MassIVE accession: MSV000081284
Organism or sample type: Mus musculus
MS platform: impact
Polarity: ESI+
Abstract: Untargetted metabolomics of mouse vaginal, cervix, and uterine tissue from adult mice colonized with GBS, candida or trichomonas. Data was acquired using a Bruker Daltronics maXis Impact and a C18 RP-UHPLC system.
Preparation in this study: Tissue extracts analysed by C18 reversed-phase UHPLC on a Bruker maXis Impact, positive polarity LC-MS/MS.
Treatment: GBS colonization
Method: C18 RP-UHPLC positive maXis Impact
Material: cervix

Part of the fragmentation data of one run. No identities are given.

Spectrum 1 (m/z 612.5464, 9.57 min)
mass:255.2291 i:100, mass:283.2593 i:90, mass:610.3984 i:85, mass:610.0668 i:71, mass:612.5449 i:44, mass:610.7357 i:35, mass:284.2617 i:22, mass:256.2318 i:16, mass:311.2886 i:6, mass:227.1963 i:6, mass:283.2095 i:3, mass:609.7211 i:2, mass:283.1705 i:2, mass:285.2633 i:2

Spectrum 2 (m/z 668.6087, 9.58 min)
mass:283.2600 i:100, mass:311.2903 i:90, mass:668.6080 i:56, mass:284.2631 i:23, mass:312.2933 i:23, mass:313.2951 i:2

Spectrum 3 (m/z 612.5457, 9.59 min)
mass:283.2597 i:100, mass:255.2294 i:91, mass:610.0652 i:73, mass:610.3974 i:56, mass:612.5483 i:38, mass:610.7322 i:33, mass:284.2639 i:23, mass:256.2321 i:18, mass:311.2896 i:9, mass:227.1972 i:5, mass:312.2967 i:3, mass:285.2633 i:3, mass:610.5573 i:3, mass:609.9816 i:3, mass:255.1779 i:2

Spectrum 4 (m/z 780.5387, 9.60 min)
mass:184.0709 i:100, mass:146.9800 i:86, mass:780.5391 i:67, mass:597.4768 i:45, mass:721.4671 i:40, mass:575.4933 i:22, mass:722.4691 i:20, mass:598.4788 i:17, mass:723.4803 i:17, mass:599.4902 i:14, mass:576.4964 i:9, mass:86.0950 i:8, mass:577.5070 i:8, mass:164.9912 i:5, mass:185.0749 i:4, mass:724.4848 i:4, mass:600.4957 i:4, mass:465.2319 i:3

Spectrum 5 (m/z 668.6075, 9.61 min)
mass:311.2901 i:100, mass:283.2592 i:98, mass:668.6077 i:53, mass:312.2935 i:23, mass:284.2638 i:21, mass:313.2994 i:2

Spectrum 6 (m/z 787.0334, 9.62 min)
mass:184.0710 i:100, mass:787.0295 i:33, mass:784.5674 i:10, mass:146.9796 i:10, mass:783.5601 i:10, mass:185.0741 i:9, mass:724.4820 i:6, mass:600.4957 i:4, mass:164.0060 i:4, mass:649.5086 i:4, mass:578.5139 i:3, mass:747.4796 i:3, mass:785.5208 i:2, mass:603.5255 i:2

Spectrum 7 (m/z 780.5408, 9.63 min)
mass:146.9803 i:100, mass:184.0712 i:95, mass:780.5380 i:76, mass:721.4656 i:51, mass:597.4755 i:49, mass:575.4941 i:27, mass:598.4796 i:24, mass:722.4717 i:22, mass:723.4777 i:18, mass:599.4894 i:15, mass:86.0958 i:13, mass:576.4986 i:11, mass:577.5111 i:9, mass:164.9901 i:8, mass:724.4871 i:7, mass:185.0739 i:5, mass:465.2305 i:4, mass:600.4972 i:4

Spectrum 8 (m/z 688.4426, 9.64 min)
mass:688.4458 i:100, mass:184.0700 i:8, mass:686.4514 i:7, mass:685.9434 i:6, mass:685.4026 i:6, mass:685.4458 i:5

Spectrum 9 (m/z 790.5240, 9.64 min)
mass:184.0709 i:100, mass:787.0304 i:84, mass:787.5298 i:55, mass:786.5269 i:34, mass:790.5187 i:30, mass:164.0074 i:28, mass:649.5062 i:26, mass:146.9799 i:26, mass:788.0339 i:22, mass:747.4800 i:18, mass:788.5336 i:12, mass:650.5108 i:12, mass:780.5387 i:11, mass:748.4866 i:11, mass:605.5404 i:10, mass:603.5225 i:10, mass:627.5253 i:9, mass:185.0743 i:8

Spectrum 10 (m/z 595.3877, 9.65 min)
mass:595.3886 i:100, mass:226.9528 i:5, mass:255.2299 i:5, mass:269.2443 i:4

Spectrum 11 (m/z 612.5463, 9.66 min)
mass:255.2286 i:100, mass:283.2589 i:93, mass:612.5464 i:36, mass:284.2627 i:20, mass:610.0633 i:19, mass:256.2320 i:18, mass:610.3964 i:18, mass:610.7345 i:11, mass:311.2913 i:8, mass:227.1973 i:7, mass:285.2669 i:3, mass:257.2343 i:3

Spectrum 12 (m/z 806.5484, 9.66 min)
mass:184.0712 i:100, mass:146.9799 i:40, mass:804.5374 i:21, mass:621.4752 i:21, mass:745.4667 i:17, mass:806.5560 i:17, mass:623.4895 i:11, mass:747.4824 i:10, mass:622.4790 i:9, mass:746.4714 i:9, mass:86.0954 i:7, mass:748.4864 i:6, mass:624.4937 i:6, mass:599.4946 i:5, mass:625.5029 i:5, mass:601.5088 i:4, mass:164.9903 i:4, mass:780.5355 i:4
